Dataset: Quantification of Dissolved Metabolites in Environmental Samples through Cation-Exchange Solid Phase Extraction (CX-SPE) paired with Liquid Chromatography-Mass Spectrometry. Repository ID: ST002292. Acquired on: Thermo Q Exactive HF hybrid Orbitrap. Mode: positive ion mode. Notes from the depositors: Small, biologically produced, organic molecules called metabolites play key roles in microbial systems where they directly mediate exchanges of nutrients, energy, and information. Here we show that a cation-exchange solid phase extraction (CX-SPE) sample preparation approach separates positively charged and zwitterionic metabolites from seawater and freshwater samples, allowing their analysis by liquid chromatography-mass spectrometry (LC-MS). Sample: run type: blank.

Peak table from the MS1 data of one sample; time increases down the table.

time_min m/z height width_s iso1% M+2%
3.84 240.123 1.6e4 7 - -
3.86 118.075 3.9e4 17 - -
3.86 434.039 1.9e4 4 - -
3.86 316.175 1.8e4 16 - -
3.87 327.159 2.3e4 16 - -
3.87 100.040 2.3e4 15 - -
3.87 111.044 2.3e4 23 - -
3.87 158.118 1.9e4 12 - -
3.87 281.150 1.7e4 7 - -
3.87 136.971 1.6e4 7 - -
3.87 134.097 1.6e4 10 - -
3.89 105.045 1.1e5 7 - -
3.89 244.264 3.2e4 51 - -
3.89 154.050 2.7e4 25 - -
3.89 164.034 2.0e4 10 - -
3.89 191.129 1.7e4 7 - -
3.89 225.123 1.7e4 8 - -
3.89 289.176 1.6e4 7 - -
3.90 424.104 1.2e5 18 - -
3.90 132.102 1.1e5 7 - -
3.90 103.087 6.0e4 9 - -
3.90 82.066 3.1e4 41 - -
3.90 195.113 2.8e4 86 - -
3.90 512.504 2.8e4 73 - -
3.90 173.092 2.3e4 16 - -
3.90 340.123 1.9e4 9 - -
3.92 99.068 1.0e5 19 - -
3.92 315.301 4.7e4 20 - -
3.92 179.064 1.8e4 20 - -
3.92 165.139 1.6e4 11 - -
3.93 230.248 9.2e4 20 - -
3.93 145.097 5.1e4 26 - -
3.93 141.113 1.9e4 9 - -
3.95 258.170 7.2e4 8 - -
3.95 128.071 5.4e4 26 - -
3.95 277.155 1.6e4 12 - -
3.97 84.045 5.9e4 22 - -
3.97 159.113 3.8e4 33 - -
3.97 493.327 2.1e4 50 - -
3.97 453.406 2.1e4 7 - -
3.97 176.092 1.8e4 10 - -
3.97 204.124 1.8e4 7 - -
3.98 366.051 8.9e4 20 - -
3.98 394.234 3.0e4 237 - -
3.98 86.097 2.5e4 14 - -
3.98 108.081 1.9e4 8 - -
3.98 358.234 1.8e4 7 - -
3.98 231.251 1.5e4 9 - -
4.00 227.269 2.6e4 8 - -
4.00 175.098 2.4e4 87 - -
4.00 416.021 2.0e4 8 - -
4.00 717.127 1.8e4 7 - -
4.01 202.108 2.4e4 41 - -
4.01 136.971 2.1e4 31 - -
4.01 344.228 1.8e4 20 - -
4.01 261.121 1.7e4 9 - -
4.03 121.040 4.8e4 23 - -
4.03 406.056 2.2e4 22 - -
4.03 149.060 2.2e4 23 - -
4.03 398.994 2.0e4 13 - -
4.03 137.082 1.9e4 14 - -
4.03 234.185 1.8e4 16 - -
4.03 398.265 1.8e4 12 - -
4.03 182.191 1.8e4 9 - -
4.03 406.189 1.7e4 13 - -
4.03 289.249 1.6e4 6 - -
4.04 127.050 2.3e4 46 - -
4.04 167.082 2.2e4 33 - -
4.04 410.184 2.1e4 8 - -
4.04 220.170 2.0e4 8 - -
4.04 82.945 2.0e4 38 - -
4.04 695.146 1.9e4 10 - -
4.04 121.076 1.7e4 6 - -
4.06 136.039 6.5e4 19 - -
4.06 126.086 2.9e4 263 - -
4.06 251.055 2.6e4 81 - -
4.06 235.913 2.2e4 13 - -
4.06 410.374 2.1e4 7 - -
4.06 245.079 2.0e4 25 - -
4.06 246.134 2.0e4 8 - -
4.06 180.113 1.8e4 27 - -
4.06 111.081 1.8e4 8 - -
4.06 258.243 1.6e4 8 - -
4.08 281.150 1.9e4 14 - -
4.08 369.102 1.7e4 11 - -
4.08 61.062 1.6e4 16 - -
4.09 297.160 3.3e4 263 - -
4.09 161.005 2.8e4 12 - -
4.09 506.039 2.7e4 17 - -
4.09 340.123 2.7e4 45 - -
4.09 140.054 2.2e4 16 - -
4.09 181.033 2.1e4 10 - -
4.09 109.102 2.1e4 49 - -
4.09 237.077 2.1e4 18 - -
4.09 416.215 2.0e4 12 - -
4.09 181.109 1.7e4 6 - -
4.11 492.324 6.0e4 258 - -
4.11 80.948 5.5e4 152 - -
4.11 195.088 2.4e4 11 - -
4.11 82.053 2.0e4 31 - -
